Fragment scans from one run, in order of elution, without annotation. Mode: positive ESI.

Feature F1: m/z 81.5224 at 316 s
M/Z,Abund
79.525,41
79.019,100

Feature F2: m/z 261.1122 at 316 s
M/Z,Abund
261.112,100
256.989,29
256.922,28
245.231,26
245.119,26
244.118,47
243.088,10
242.137,10
227.134,46
225.149,20
186.046,31
143.112,41
128.075,45

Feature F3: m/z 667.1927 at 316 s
M/Z,Abund
595.930,13
518.204,17
453.338,17
411.075,17
366.148,20
354.072,18
353.133,13
353.078,100
352.311,15
352.184,12
339.307,18
338.119,23
337.104,24
324.003,15
323.187,13
321.100,17
275.022,11
269.130,13
242.933,15
242.199,12
217.033,19
161.021,17

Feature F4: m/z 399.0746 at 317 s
M/Z,Abund
399.069,65
372.255,63
351.040,97
348.115,100
345.106,55
343.023,55
337.227,84
337.109,73
327.094,65
312.194,65
299.196,52
264.276,81
250.287,65
248.062,76
243.054,59
233.083,55
213.037,61
197.021,48
167.072,59
160.996,79
149.066,61
99.986,85

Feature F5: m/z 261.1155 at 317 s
M/Z,Abund
261.112,100
249.759,21
245.194,18
243.215,33
222.005,31
209.147,38
189.133,39
86.064,34

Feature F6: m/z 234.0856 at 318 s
M/Z,Abund
234.082,100
230.961,59
216.167,65
215.794,73
205.948,40
198.164,64
192.994,66
180.137,42
179.103,55
174.097,48
160.996,68
139.077,62
107.953,15

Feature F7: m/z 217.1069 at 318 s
M/Z,Abund
217.106,76
215.031,27
204.058,27
200.924,27
197.014,52
195.052,59
193.024,23
183.113,32
179.007,30
160.990,66
158.061,23
147.084,27
121.102,20
115.954,26
105.035,100

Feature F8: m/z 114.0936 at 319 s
M/Z,Abund
114.092,100
102.980,9
102.016,29
96.082,26
86.064,29
79.050,23

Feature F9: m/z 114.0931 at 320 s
M/Z,Abund
114.094,100
96.049,23

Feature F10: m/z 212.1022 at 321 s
M/Z,Abund
197.116,16
193.086,16
167.976,16
167.106,9
167.075,24
166.003,11
150.065,38
149.178,6
149.061,88
127.880,5
114.089,14
106.047,16
105.035,100
95.091,17
85.100,13

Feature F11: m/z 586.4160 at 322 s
M/Z,Abund
586.412,100
570.087,41
569.394,60
555.071,47
514.695,45
507.080,42
506.024,43
457.114,41
422.067,46
337.107,75
285.121,42
273.074,42
269.094,47
268.166,86
263.054,45
233.187,71
212.168,43
203.148,71
189.021,45
170.113,49
149.061,52
87.051,43

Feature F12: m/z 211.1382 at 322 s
M/Z,Abund
211.135,23
209.050,36
201.029,29
195.123,48
193.140,33
190.067,33
169.124,31
150.062,55
149.939,22
149.863,9
149.062,100
134.099,16
125.023,18
111.123,32
105.035,50
99.086,26
99.043,17
93.103,28

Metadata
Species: Homo sapiens
MS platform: maXis
Preparation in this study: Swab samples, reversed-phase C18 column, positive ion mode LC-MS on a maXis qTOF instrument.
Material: swab, eye
Method: C18 column, positive mode, maXis
Project: Surferbiome Morocco
